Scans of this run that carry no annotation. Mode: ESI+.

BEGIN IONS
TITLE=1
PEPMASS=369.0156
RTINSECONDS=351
109.1026 6
126.9318 7
147.9559 8
186.9619 11
188.9124 6
211.2039 14
214.9167 6
238.0580 7
267.9335 6
268.2625 100
269.2657 17
285.9514 6
311.9412 8
330.3925 6
END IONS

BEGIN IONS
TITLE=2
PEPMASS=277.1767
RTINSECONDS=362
99.9878 16
105.0710 10
149.0229 100
170.9560 12
198.0615 11
215.0975 11
215.9146 9
216.9264 10
217.1051 11
218.1079 12
230.9202 10
248.9420 9
259.1372 9
275.2355 9
END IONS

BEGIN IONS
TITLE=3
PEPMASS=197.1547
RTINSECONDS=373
92.0510 15
97.9599 15
111.0799 13
134.9427 18
138.9528 41
140.0984 16
150.0062 16
154.0799 15
155.0934 17
156.9633 32
157.9564 16
172.9918 14
174.9733 100
192.9781 15
END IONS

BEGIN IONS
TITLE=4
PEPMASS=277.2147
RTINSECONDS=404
111.1030 15
116.8732 12
117.9966 12
149.0244 100
152.9479 13
161.0512 13
193.9815 15
211.9923 16
218.0727 12
228.0955 12
230.0873 13
231.1136 13
231.9636 13
237.1206 14
END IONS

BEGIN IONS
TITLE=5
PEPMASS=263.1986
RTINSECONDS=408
107.0594 10
107.0856 5
136.9425 6
141.0271 6
169.0868 10
172.0893 6
180.0359 6
183.0917 36
184.0213 6
184.0988 100
185.0717 6
185.1037 29
206.1035 6
261.1362 7
END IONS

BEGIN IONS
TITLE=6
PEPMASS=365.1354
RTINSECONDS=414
50.0566 11
159.1246 14
177.1641 11
191.9381 11
200.0836 12
233.0092 15
248.9527 16
253.0761 11
257.1411 21
295.1357 11
321.2299 29
323.1570 34
324.3754 11
365.1338 100
END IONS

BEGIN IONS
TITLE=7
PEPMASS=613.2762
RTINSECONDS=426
279.0579 5
301.1404 38
302.1421 7
335.1248 100
336.1305 20
337.1272 4
END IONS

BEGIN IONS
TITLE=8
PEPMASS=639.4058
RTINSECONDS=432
156.0801 3
230.0632 4
231.1348 3
232.0908 3
301.1424 5
313.2102 4
359.2179 4
365.1299 3
367.2195 3
381.1152 3
398.8775 4
483.2262 3
576.1841 3
639.4082 100
END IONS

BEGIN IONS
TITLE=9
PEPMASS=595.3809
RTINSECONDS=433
171.0633 3
298.8732 3
301.1396 8
302.1415 4
313.2130 6
314.2156 5
315.2315 7
317.2221 3
319.2221 3
320.2276 3
321.2376 6
345.2363 3
375.2483 3
595.3805 100
END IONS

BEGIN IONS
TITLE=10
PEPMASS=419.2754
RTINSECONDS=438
83.0858 9
132.0483 8
175.0748 9
199.1035 8
293.1325 19
321.2189 11
326.0280 8
339.2176 24
340.2240 11
357.2323 19
375.2373 8
413.9768 8
417.2180 8
419.2748 100
END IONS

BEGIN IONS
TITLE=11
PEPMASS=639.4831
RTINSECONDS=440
311.1831 7
321.2075 27
323.2575 11
325.2119 6
339.2200 100
340.2249 28
341.2072 13
343.2180 9
355.2172 18
357.2303 99
358.2335 29
359.2333 8
375.2407 34
639.4869 22
END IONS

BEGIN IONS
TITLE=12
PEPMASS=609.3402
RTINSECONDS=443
240.9192 7
265.2526 7
307.1927 10
307.2191 10
308.2229 8
311.1956 8
311.2534 8
313.2154 8
322.2365 7
323.2580 16
339.2200 9
357.2327 13
606.4228 10
609.3372 100
END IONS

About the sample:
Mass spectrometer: maXis
Study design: Human breast milk was extracted with different solvents to compare extraction efficiency for untargeted metabolomics. Runs include blanks, dilution tests and solvent screen samples.
Sample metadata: method: C18 RP-UHPLC, positive mode, maXis Impact; run type: blank
Study: Breast Milk metabolomics - Solvent Screen
Tags: Breast Milk
